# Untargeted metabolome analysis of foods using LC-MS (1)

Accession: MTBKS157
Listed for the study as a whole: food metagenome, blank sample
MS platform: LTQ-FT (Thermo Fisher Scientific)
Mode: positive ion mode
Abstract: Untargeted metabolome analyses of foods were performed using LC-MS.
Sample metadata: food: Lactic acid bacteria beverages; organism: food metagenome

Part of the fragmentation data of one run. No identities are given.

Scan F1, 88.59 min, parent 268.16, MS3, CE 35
Mass | int
212.0459 | 1000
252.1270 | 73

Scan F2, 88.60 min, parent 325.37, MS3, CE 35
Mass | int
116.8848 | 39
121.1474 | 59
145.2780 | 91
149.2608 | 90
151.1337 | 54
154.7622 | 44
167.1984 | 53
169.0825 | 101
173.0966 | 45
183.0275 | 70
185.0545 | 150
199.0928 | 59
205.1807 | 69
212.7203 | 96
247.0700 | 282
248.2233 | 46
249.1667 | 231
269.1710 | 47
287.0984 | 45
289.2818 | 100
307.3129 | 1000
309.3778 | 42

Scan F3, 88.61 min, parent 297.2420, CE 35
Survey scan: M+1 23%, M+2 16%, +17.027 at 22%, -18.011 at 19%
Mass | int
197.0042 | 68
209.1628 | 23
211.1285 | 43
225.0898 | 75
227.2124 | 25
237.0979 | 48
239.2131 | 106
243.0751 | 29
251.2735 | 30
261.0187 | 84
269.2455 | 22
279.1642 | 1000
280.1895 | 27

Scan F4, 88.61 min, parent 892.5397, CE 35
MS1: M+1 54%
Mass | int
251.1980 | 38
309.0365 | 36
353.1667 | 44
397.4291 | 35
441.1851 | 20
461.0707 | 24
485.3912 | 22
529.4578 | 25
572.8703 | 27
637.1950 | 32
655.3237 | 63
681.1613 | 24
725.4898 | 43
768.7280 | 30
771.3041 | 27
787.5729 | 62
794.1545 | 23
831.3648 | 36
875.2579 | 1000

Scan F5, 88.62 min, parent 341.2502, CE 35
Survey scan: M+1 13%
Mass | int
249.2601 | 23
278.3098 | 26
301.3585 | 35
305.3527 | 21
307.2233 | 81
325.2556 | 1000
326.1968 | 32

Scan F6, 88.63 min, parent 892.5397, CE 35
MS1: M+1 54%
Mass | int
249.0655 | 63
313.2137 | 91
353.3207 | 74
355.8497 | 53
397.1563 | 78
418.0444 | 48
551.2402 | 57
556.4008 | 85
593.8467 | 72
594.7784 | 113
612.7217 | 66
617.7528 | 54
638.2548 | 77
770.1999 | 123
771.4512 | 137
772.5357 | 46
788.1309 | 39
832.4278 | 48
847.6070 | 56
860.7101 | 42
875.4937 | 933
876.4103 | 1000

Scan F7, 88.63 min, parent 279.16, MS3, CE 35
Mass | int
123.0306 | 101
132.9671 | 56
146.9879 | 108
149.1108 | 141
155.0318 | 71
165.1801 | 75
169.0279 | 157
173.1106 | 85
177.0794 | 104
183.1446 | 209
188.9501 | 61
197.2201 | 55
201.3068 | 77
209.2212 | 90
219.2220 | 53
221.1223 | 377
232.9841 | 52
237.1785 | 79
243.2287 | 272
251.1442 | 58
260.7093 | 137
261.3143 | 1000

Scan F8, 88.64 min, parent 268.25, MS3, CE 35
Mass | int
212.1275 | 1000
252.2887 | 21

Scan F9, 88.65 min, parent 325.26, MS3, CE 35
Mass | int
124.9691 | 48
136.7946 | 34
143.0238 | 53
155.0837 | 142
157.0562 | 179
169.1159 | 46
171.0523 | 90
175.1383 | 33
181.0652 | 63
185.0066 | 134
199.2713 | 110
224.8762 | 49
242.8213 | 57
247.3153 | 282
249.2613 | 37
251.3843 | 36
277.8892 | 45
281.0238 | 56
283.3613 | 122
297.2930 | 77
307.3569 | 1000
325.2586 | 37

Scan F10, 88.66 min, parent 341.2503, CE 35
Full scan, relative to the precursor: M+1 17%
Mass | int
305.2633 | 27
323.3427 | 1000

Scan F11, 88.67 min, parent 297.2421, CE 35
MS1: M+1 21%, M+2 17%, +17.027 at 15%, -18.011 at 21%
Mass | int
153.0953 | 26
168.9381 | 36
183.0762 | 29
197.0186 | 94
200.8369 | 20
203.1452 | 33
207.1199 | 20
211.0998 | 46
221.2355 | 38
225.2086 | 47
233.2434 | 39
237.2045 | 33
239.1272 | 143
243.0798 | 77
250.9943 | 54
261.2046 | 104
279.1482 | 1000
280.3079 | 34

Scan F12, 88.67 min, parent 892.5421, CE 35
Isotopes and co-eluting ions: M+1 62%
Mass | int
309.2731 | 182
324.9350 | 26
327.9720 | 65
373.3180 | 105
373.9198 | 47
416.8745 | 56
490.2900 | 113
535.8937 | 64
552.4977 | 51
593.1345 | 61
611.3195 | 132
728.3980 | 51
782.0256 | 26
814.4138 | 97
839.5118 | 119
875.7100 | 521
876.3666 | 1000

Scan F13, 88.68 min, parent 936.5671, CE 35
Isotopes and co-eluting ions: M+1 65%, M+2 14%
Mass | int
310.1434 | 74
310.9557 | 43
364.1112 | 168
417.3372 | 184
444.4772 | 82
467.6874 | 82
486.5063 | 35
530.3475 | 168
551.1126 | 51
595.2749 | 79
700.4995 | 47
902.1200 | 168
919.0668 | 134
920.2531 | 1000

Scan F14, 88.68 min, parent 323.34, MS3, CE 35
Mass | int
151.0780 | 84
155.0021 | 99
156.9759 | 82
158.9453 | 76
162.9853 | 82
165.0791 | 58
169.0897 | 264
183.1116 | 764
191.1887 | 61
197.0310 | 134
205.1158 | 90
211.1227 | 141
223.2015 | 98
245.0871 | 248
247.2144 | 212
277.1593 | 99
279.3511 | 82
281.2292 | 146
287.2699 | 241
295.1658 | 210
301.0643 | 55
305.2899 | 1000

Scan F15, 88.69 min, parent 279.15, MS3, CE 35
Mass | int
109.0135 | 73
132.9283 | 113
135.1045 | 96
149.0203 | 104
151.2189 | 80
155.0002 | 126
168.8641 | 233
173.0304 | 179
179.0896 | 236
183.1302 | 417
193.0495 | 106
197.1319 | 117
203.2089 | 368
219.1033 | 122
221.1559 | 626
223.2658 | 89
235.3036 | 107
237.3297 | 322
243.1735 | 290
250.9723 | 65
260.6972 | 150
261.3070 | 1000

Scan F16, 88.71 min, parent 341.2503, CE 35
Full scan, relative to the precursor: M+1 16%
Mass | int
173.0894 | 20
247.2239 | 38
305.1917 | 28
323.2716 | 1000

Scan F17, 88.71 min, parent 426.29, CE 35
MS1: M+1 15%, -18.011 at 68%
Mass | int
172.9682 | 39
183.2243 | 45
200.0933 | 46
205.2578 | 43
242.2357 | 48
256.2330 | 62
263.2044 | 40
281.3305 | 71
309.1585 | 50
339.3275 | 52
342.9789 | 67
349.2568 | 94
357.1231 | 46
365.1284 | 59
370.0945 | 42
377.1643 | 75
384.6844 | 53
386.0256 | 34
390.2852 | 323
395.3092 | 54
408.1574 | 1000
409.3271 | 214

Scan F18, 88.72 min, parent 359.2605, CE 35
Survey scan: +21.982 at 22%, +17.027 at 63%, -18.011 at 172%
Mass | int
133.0778 | 26
247.3063 | 47
251.2963 | 292
323.2453 | 43
341.2271 | 1000
342.1386 | 21

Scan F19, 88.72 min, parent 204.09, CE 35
Mass | int
83.9209 | 22
95.8894 | 166
96.9500 | 37
114.0084 | 540
125.9178 | 594
126.9768 | 45
137.9030 | 321
143.8955 | 847
145.0477 | 65
150.0239 | 86
155.9940 | 137
162.1588 | 47
167.9991 | 1000
185.9993 | 381
186.9733 | 59
189.1220 | 21

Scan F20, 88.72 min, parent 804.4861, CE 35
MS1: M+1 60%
Mass | int
248.2482 | 35
251.1705 | 73
287.0960 | 34
313.1912 | 29
325.2073 | 32
419.2883 | 39
441.1991 | 33
489.3164 | 76
538.0724 | 66
549.2825 | 138
551.0157 | 76
593.3906 | 37
595.0146 | 101
665.0676 | 81
683.3061 | 311
724.7281 | 30
739.9715 | 55
753.4772 | 29
755.1072 | 67
768.1324 | 37
786.9109 | 305
787.5327 | 1000

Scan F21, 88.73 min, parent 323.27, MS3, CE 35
Mass | int
121.1048 | 87
131.0675 | 153
155.0481 | 144
157.0050 | 59
167.1742 | 101
169.0967 | 328
170.7684 | 187
175.2560 | 76
179.3351 | 172
183.0804 | 1000
196.9786 | 255
209.3480 | 69
217.2854 | 124
225.0602 | 82
245.3583 | 156
247.3062 | 271
249.2627 | 148
251.4319 | 71
279.2675 | 100
305.3744 | 858
307.2910 | 92
312.9489 | 79

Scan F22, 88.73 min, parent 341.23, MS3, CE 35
Mass | int
105.9975 | 126
108.7310 | 95
120.7970 | 63
135.2978 | 148
159.0960 | 230
165.2293 | 109
173.1871 | 254
184.9859 | 161
187.0916 | 91
196.9718 | 107
229.3250 | 63
232.8528 | 260
245.3523 | 115
247.4373 | 101
251.0788 | 492
275.3740 | 131
295.2577 | 146
296.3864 | 99
299.0403 | 257
323.2852 | 1000

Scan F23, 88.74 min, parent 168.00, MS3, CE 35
Mass | int
108.0292 | 101
109.9842 | 251
126.0357 | 1000
126.9766 | 41
138.1771 | 195
150.0773 | 316
160.7929 | 85

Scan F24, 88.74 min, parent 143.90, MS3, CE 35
Mass | int
126.0269 | 1000

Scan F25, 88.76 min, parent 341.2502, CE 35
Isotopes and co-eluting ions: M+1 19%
Mass | int
158.9401 | 20
299.1920 | 22
305.2508 | 32
313.3260 | 21
323.2977 | 1000

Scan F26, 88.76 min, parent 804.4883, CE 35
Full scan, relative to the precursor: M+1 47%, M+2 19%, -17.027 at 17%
Mass | int
295.2610 | 22
373.1397 | 75
397.3525 | 25
445.3055 | 38
507.3469 | 20
525.8306 | 23
549.2198 | 59
560.5505 | 25
681.3629 | 23
683.4611 | 60
699.3279 | 68
767.0649 | 23
787.3481 | 1000

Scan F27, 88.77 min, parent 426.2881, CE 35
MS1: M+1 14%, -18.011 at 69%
Mass | int
135.0550 | 40
169.1718 | 139
211.0323 | 90
281.0273 | 389
285.7918 | 58
298.9392 | 370
311.3676 | 56
326.4062 | 121
339.3372 | 111
359.4411 | 156
365.4455 | 38
367.4035 | 60
377.0045 | 168
379.8824 | 221
383.4626 | 51
390.9003 | 203
395.4655 | 75
398.0664 | 146
408.1210 | 1000
409.1139 | 378
411.2367 | 62
413.7143 | 46

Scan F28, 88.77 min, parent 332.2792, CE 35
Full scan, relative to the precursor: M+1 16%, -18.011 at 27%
Mass | int
108.8631 | 190
111.1100 | 163
126.8671 | 38
150.0324 | 158
155.1245 | 136
183.0509 | 222
239.0690 | 143
242.2312 | 193
249.1403 | 124
268.0089 | 65
279.3069 | 549
290.2387 | 172
296.0238 | 202
296.7303 | 108
301.2010 | 330
308.2842 | 166
314.1744 | 1000
315.2562 | 834

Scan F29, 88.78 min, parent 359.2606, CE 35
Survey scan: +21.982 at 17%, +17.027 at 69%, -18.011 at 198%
Mass | int
247.1992 | 40
251.2587 | 238
265.3120 | 102
340.2664 | 25
341.2917 | 1000
342.0233 | 20

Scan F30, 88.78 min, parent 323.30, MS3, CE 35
Mass | int
112.9731 | 73
124.9777 | 88
147.2019 | 105
148.9263 | 92
157.0080 | 70
166.9630 | 110
169.0581 | 439
170.2622 | 66
183.0500 | 778
189.1461 | 69
190.8746 | 128
197.0633 | 615
205.2500 | 200
209.1753 | 99
219.1283 | 117
239.0773 | 67
247.2244 | 590
281.2825 | 173
287.3682 | 237
295.3276 | 255
305.2295 | 1000
307.4514 | 112

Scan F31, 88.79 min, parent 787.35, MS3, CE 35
Mass | int
255.2077 | 254
267.1707 | 212
373.0143 | 101
417.0927 | 1000
461.0013 | 175
463.2012 | 323
480.2526 | 225
515.2332 | 323
683.1778 | 349
699.0463 | 653
731.3983 | 240

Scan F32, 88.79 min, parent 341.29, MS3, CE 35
Mass | int
107.0348 | 91
109.1528 | 47
121.4081 | 50
135.1980 | 42
145.0368 | 257
149.1615 | 344
172.9618 | 271
177.4112 | 57
185.2387 | 58
186.8509 | 64
215.2709 | 137
218.1630 | 49
227.1681 | 138
229.2377 | 101
233.4857 | 61
247.1294 | 133
251.2207 | 162
253.0268 | 115
286.8899 | 149
295.0595 | 88
305.2234 | 58
323.3296 | 1000

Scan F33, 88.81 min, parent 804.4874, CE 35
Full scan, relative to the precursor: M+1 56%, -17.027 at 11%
Mass | int
311.3180 | 43
373.2737 | 54
417.3426 | 63
514.4207 | 24
595.3349 | 22
683.2897 | 102
699.6424 | 22
743.3757 | 77
787.2986 | 1000

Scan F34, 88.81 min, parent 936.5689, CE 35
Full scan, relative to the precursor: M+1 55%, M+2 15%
Mass | int
327.1831 | 147
373.1344 | 347
397.2674 | 113
415.3198 | 131
417.4046 | 142
441.0316 | 69
518.9531 | 51
547.2480 | 39
549.0839 | 40
611.4300 | 78
815.2728 | 281
908.7526 | 243
918.8124 | 121
919.4170 | 1000

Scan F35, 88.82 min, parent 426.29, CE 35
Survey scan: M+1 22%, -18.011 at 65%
Mass | int
139.1828 | 70
175.2165 | 37
189.2260 | 37
195.0995 | 56
264.1388 | 50
268.2637 | 32
270.2294 | 74
281.1913 | 55
286.2870 | 36
288.2792 | 36
307.9420 | 34
332.4058 | 77
337.4033 | 49
339.4215 | 38
357.4437 | 57
358.7604 | 53
377.2940 | 46
385.3350 | 42
390.2065 | 171
390.9136 | 100
408.2226 | 1000
409.4402 | 296

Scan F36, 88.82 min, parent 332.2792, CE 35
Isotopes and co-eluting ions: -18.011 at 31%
Mass | int
120.9630 | 140
150.8925 | 130
155.0339 | 102
164.0111 | 99
167.9986 | 109
189.0513 | 252
194.8595 | 88
215.0363 | 344
224.8896 | 156
227.0710 | 157
237.1445 | 111
239.2967 | 722
247.1218 | 130
253.1140 | 240
265.2906 | 499
269.9916 | 177
279.2982 | 339
283.2679 | 335
292.2794 | 220
297.1461 | 660
300.9787 | 550
315.2275 | 1000

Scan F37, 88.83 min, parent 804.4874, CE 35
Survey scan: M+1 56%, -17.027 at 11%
Mass | int
251.2025 | 22
267.2979 | 30
309.1879 | 56
311.2677 | 51
353.2228 | 107
363.4330 | 27
373.1978 | 71
396.8322 | 30
418.0471 | 21
487.0077 | 30
524.3820 | 26
548.9509 | 34
550.3588 | 30
593.3504 | 43
683.4041 | 76
684.2024 | 82
699.4294 | 48
700.2834 | 20
743.1745 | 86
744.2547 | 82
787.3335 | 1000
788.4653 | 721

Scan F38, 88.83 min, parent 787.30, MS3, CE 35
Mass | int
267.1809 | 733
279.3098 | 100
309.2365 | 457
352.6622 | 504
355.5227 | 546
357.1993 | 603
373.1417 | 224
416.4332 | 461
482.8571 | 517
566.9972 | 556
591.5812 | 146
593.1312 | 218
683.4976 | 1000
724.9794 | 143
769.3531 | 729

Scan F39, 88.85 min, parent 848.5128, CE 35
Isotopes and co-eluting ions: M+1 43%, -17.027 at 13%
Mass | int
313.1400 | 26
373.1958 | 72
401.1481 | 26
415.2928 | 27
417.0708 | 22
503.3958 | 21
567.3717 | 23
593.2977 | 30
636.9465 | 29
727.2421 | 143
743.3871 | 42
787.4114 | 27
794.5208 | 22
831.2905 | 1000

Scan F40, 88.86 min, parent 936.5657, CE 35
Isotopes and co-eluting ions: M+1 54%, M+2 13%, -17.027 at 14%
Mass | int
258.2394 | 75
269.1739 | 29
291.2234 | 49
293.2050 | 108
310.8183 | 33
373.3430 | 80
399.0229 | 36
460.8793 | 38
478.4298 | 38
505.5911 | 99
523.5752 | 67
611.1103 | 43
619.2929 | 37
690.1248 | 71
812.0988 | 82
815.2809 | 78
856.6411 | 55
875.3210 | 33
876.2235 | 75
884.0770 | 42
901.5727 | 89
919.3222 | 1000

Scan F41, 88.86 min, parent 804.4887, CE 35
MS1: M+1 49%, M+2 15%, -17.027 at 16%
Mass | int
264.9868 | 45
352.9488 | 33
373.1251 | 119
374.0892 | 32
398.3611 | 27
406.2496 | 25
416.9658 | 41
446.3691 | 28
549.1035 | 58
567.4224 | 35
593.2337 | 39
594.1184 | 27
640.4289 | 25
683.3701 | 169
684.3369 | 100
699.2237 | 52
700.0768 | 26
744.5620 | 32
767.6466 | 32
770.2034 | 31
787.3268 | 1000
788.3594 | 792

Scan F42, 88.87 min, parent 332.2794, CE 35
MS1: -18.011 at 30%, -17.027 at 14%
Mass | int
118.9799 | 148
133.0144 | 137
175.9447 | 72
210.8479 | 87
212.0721 | 69
215.1769 | 60
227.1634 | 85
237.1890 | 130
243.0289 | 167
255.1942 | 436
267.0305 | 321
272.7083 | 85
279.2896 | 309
283.0338 | 531
286.1816 | 135
290.2811 | 186
297.2597 | 110
301.2855 | 116
313.8302 | 640
314.9272 | 1000

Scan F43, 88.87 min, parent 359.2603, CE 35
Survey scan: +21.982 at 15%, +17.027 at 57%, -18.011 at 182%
Mass | int
233.2673 | 23
247.1633 | 45
251.2567 | 196
265.2297 | 85
315.2057 | 27
323.3185 | 40
341.2494 | 1000

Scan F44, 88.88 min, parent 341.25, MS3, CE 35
Mass | int
105.0041 | 130
119.0163 | 84
121.0198 | 312
135.0358 | 276
149.0230 | 229
158.9749 | 244
161.4898 | 220
168.9471 | 129
171.0565 | 155
173.1195 | 187
187.1215 | 228
201.0740 | 72
233.2231 | 831
235.4203 | 244
241.0091 | 190
242.7767 | 63
247.3564 | 162
251.1647 | 693
271.3161 | 146
299.1028 | 112
305.2228 | 147
323.2012 | 1000

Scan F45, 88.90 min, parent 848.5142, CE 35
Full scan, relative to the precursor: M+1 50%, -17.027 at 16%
Mass | int
255.1518 | 37
275.3224 | 22
313.2551 | 35
329.3611 | 25
373.1909 | 54
446.8522 | 44
461.7751 | 31
577.4026 | 41
611.4354 | 89
653.7573 | 22
658.9513 | 29
717.7804 | 44
727.2766 | 182
743.3173 | 39
753.1317 | 21
759.5621 | 23
769.3994 | 41
811.8481 | 35
831.3161 | 1000

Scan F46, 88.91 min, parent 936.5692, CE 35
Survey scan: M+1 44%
Mass | int
357.2406 | 30
373.4392 | 89
485.3424 | 61
531.1944 | 79
533.2213 | 55
573.3992 | 52
579.1069 | 61
637.2755 | 21
664.5399 | 32
665.3991 | 96
668.3010 | 35
725.3627 | 51
743.3539 | 37
746.4202 | 61
815.3314 | 49
818.4415 | 68
875.6076 | 74
918.9341 | 214
919.6169 | 1000

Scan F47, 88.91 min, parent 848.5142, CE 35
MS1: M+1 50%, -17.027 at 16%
Mass | int
296.8969 | 79
311.2308 | 74
312.8632 | 86
331.2309 | 40
359.1037 | 77
369.3087 | 33
373.2012 | 69
383.2623 | 25
384.2851 | 25
417.0343 | 159
534.3456 | 33
591.8345 | 28
611.2045 | 32
727.4705 | 262
728.4431 | 59
744.5416 | 97
755.1384 | 49
782.7170 | 23
813.1349 | 62
830.2072 | 39
831.3256 | 855
832.4096 | 1000

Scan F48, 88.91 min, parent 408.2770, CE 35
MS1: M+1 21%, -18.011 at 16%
Mass | int
179.1972 | 67
201.0575 | 117
212.0947 | 98
213.2497 | 62
214.9351 | 65
216.9939 | 75
227.1384 | 109
229.0023 | 74
239.2042 | 90
246.1774 | 65
265.1652 | 101
290.2730 | 86
300.2526 | 59
317.9646 | 239
341.2999 | 131
344.2493 | 119
349.2726 | 71
358.8961 | 263
370.6716 | 109
377.3100 | 88
390.1823 | 1000
391.1141 | 85

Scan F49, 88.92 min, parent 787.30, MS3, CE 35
Mass | int
251.2706 | 973
263.2622 | 652
491.2903 | 1000
592.8459 | 596
608.7792 | 464
655.3230 | 500
683.0429 | 368

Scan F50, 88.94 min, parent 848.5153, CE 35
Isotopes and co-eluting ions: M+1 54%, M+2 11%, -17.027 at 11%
Mass | int
313.0398 | 47
353.0839 | 43
373.3201 | 63
416.8042 | 75
440.9376 | 32
462.7994 | 27
549.2128 | 29
611.0906 | 38
637.0750 | 84
699.2009 | 40
727.2905 | 114
743.2601 | 36
802.5072 | 23
831.2376 | 1000
831.9022 | 21

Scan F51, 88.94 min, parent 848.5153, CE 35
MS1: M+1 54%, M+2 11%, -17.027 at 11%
Mass | int
269.2486 | 37
270.9067 | 39
281.0596 | 35
373.1601 | 96
401.1998 | 108
418.4097 | 36
462.5403 | 46
479.0379 | 33
506.2922 | 58
540.6168 | 128
550.1426 | 61
559.1244 | 130
611.3892 | 39
621.2000 | 42
633.6850 | 167
683.5724 | 110
726.6226 | 140
743.3080 | 87
760.3552 | 51
785.2321 | 86
831.2938 | 732
832.3753 | 1000

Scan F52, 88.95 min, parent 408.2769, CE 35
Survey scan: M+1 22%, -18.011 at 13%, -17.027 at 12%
Mass | int
135.1230 | 154
178.0187 | 230
185.0088 | 156
198.9845 | 678
244.9803 | 213
267.2582 | 227
273.0171 | 530
278.2857 | 177
286.9349 | 182
323.2987 | 769
337.3023 | 355
338.0188 | 441
340.8538 | 713
348.1605 | 168
351.2912 | 186
355.1964 | 177
359.1664 | 242
363.3261 | 576
366.9689 | 142
372.7949 | 902
389.8962 | 742
391.0734 | 1000

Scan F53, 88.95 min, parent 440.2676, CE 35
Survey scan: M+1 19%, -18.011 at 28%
Mass | int
133.0959 | 57
140.8804 | 117
169.1343 | 72
172.9949 | 82
193.1437 | 81
197.1874 | 68
227.1730 | 66
229.0554 | 180
239.0695 | 87
255.2304 | 59
353.3526 | 593
366.2403 | 52
377.7663 | 89
383.3389 | 108
387.2299 | 79
389.2976 | 80
391.1140 | 208
405.1773 | 81
407.4650 | 95
422.2278 | 1000
423.1483 | 774
425.4677 | 77

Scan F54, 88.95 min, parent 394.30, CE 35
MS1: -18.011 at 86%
Mass | int
164.9264 | 50
177.1050 | 43
178.0475 | 22
189.0602 | 96
194.9767 | 46
221.0886 | 74
244.1598 | 84
265.3171 | 67
270.2414 | 125
279.8656 | 46
289.2002 | 66
294.3480 | 47
297.2677 | 30
304.3129 | 205
325.3570 | 128
327.3911 | 206
336.3523 | 32
337.9679 | 141
349.3111 | 137
376.3283 | 1000
377.1569 | 101

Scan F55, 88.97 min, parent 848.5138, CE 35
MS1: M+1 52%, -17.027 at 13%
Mass | int
264.7993 | 27
269.1545 | 49
287.2386 | 23
309.2532 | 59
312.2136 | 29
313.2614 | 35
373.1342 | 73
374.1514 | 41
397.2797 | 33
400.3594 | 24
417.0406 | 93
418.0939 | 30
460.7826 | 31
594.1779 | 38
637.0455 | 33
727.3223 | 103
728.3415 | 106
787.5070 | 33
803.5785 | 29
826.3964 | 37
831.3414 | 1000
832.3523 | 607

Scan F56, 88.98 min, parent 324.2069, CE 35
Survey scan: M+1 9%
Mass | int
212.1131 | 41
268.1768 | 1000

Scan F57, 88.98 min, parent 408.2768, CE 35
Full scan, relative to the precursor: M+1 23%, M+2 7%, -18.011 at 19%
Mass | int
123.0038 | 46
141.1308 | 135
186.8746 | 85
216.7837 | 77
229.1004 | 71
234.9955 | 76
239.8798 | 31
283.3044 | 41
301.2181 | 31
310.9846 | 38
318.7529 | 53
323.3862 | 74
342.9083 | 114
344.3257 | 34
347.1851 | 113
348.1581 | 51
355.0274 | 299
372.9189 | 245
376.7804 | 74
384.8231 | 67
390.2472 | 1000
391.2401 | 112

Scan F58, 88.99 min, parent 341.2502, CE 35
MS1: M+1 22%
Mass | int
213.1411 | 39
298.2469 | 27
301.2795 | 46
308.2619 | 23
325.2385 | 1000

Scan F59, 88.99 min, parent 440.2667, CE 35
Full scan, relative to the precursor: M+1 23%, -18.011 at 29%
Mass | int
163.1005 | 56
170.9920 | 71
187.1687 | 96
205.1730 | 68
225.1660 | 92
233.2784 | 53
260.1076 | 83
263.3283 | 130
271.2437 | 79
277.2139 | 125
283.2300 | 53
295.3331 | 71
312.9030 | 98
327.2528 | 97
340.4074 | 105
348.2170 | 65
401.2024 | 141
405.0947 | 104
409.6743 | 60
412.6889 | 66
421.9868 | 1000
423.4482 | 172

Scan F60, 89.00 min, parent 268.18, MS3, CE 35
Mass | int
184.0672 | 27
212.0673 | 1000
252.2088 | 63

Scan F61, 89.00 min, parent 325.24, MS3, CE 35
Mass | int
136.9750 | 67
146.7468 | 45
157.1584 | 31
163.4013 | 38
168.9471 | 67
170.9224 | 52
171.9435 | 38
181.1394 | 113
185.1999 | 96
195.3503 | 46
197.1506 | 66
201.5106 | 48
207.1183 | 83
243.1950 | 46
247.2350 | 598
249.2824 | 109
252.9627 | 77
277.4068 | 73
283.2722 | 43
307.1926 | 1000
307.8239 | 30
309.1392 | 56

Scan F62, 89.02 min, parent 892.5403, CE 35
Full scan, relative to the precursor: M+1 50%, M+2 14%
Mass | int
251.1893 | 22
353.3093 | 43
373.0848 | 120
417.0410 | 28
485.2744 | 27
505.0761 | 21
548.9973 | 36
593.1050 | 27
683.5721 | 35
771.3566 | 192
787.3082 | 29
809.1873 | 35
831.3987 | 57
857.3342 | 24
875.3620 | 1000

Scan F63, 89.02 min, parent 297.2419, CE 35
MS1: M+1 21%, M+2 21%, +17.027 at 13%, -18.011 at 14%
Mass | int
139.1254 | 20
155.0101 | 23
169.0318 | 27
183.1680 | 25
197.0849 | 45
199.2151 | 27
211.2064 | 51
213.2104 | 44
225.0564 | 48
227.1962 | 27
237.2874 | 61
239.2094 | 125
243.2249 | 53
251.2474 | 28
255.2084 | 27
261.2316 | 63
279.1862 | 1000
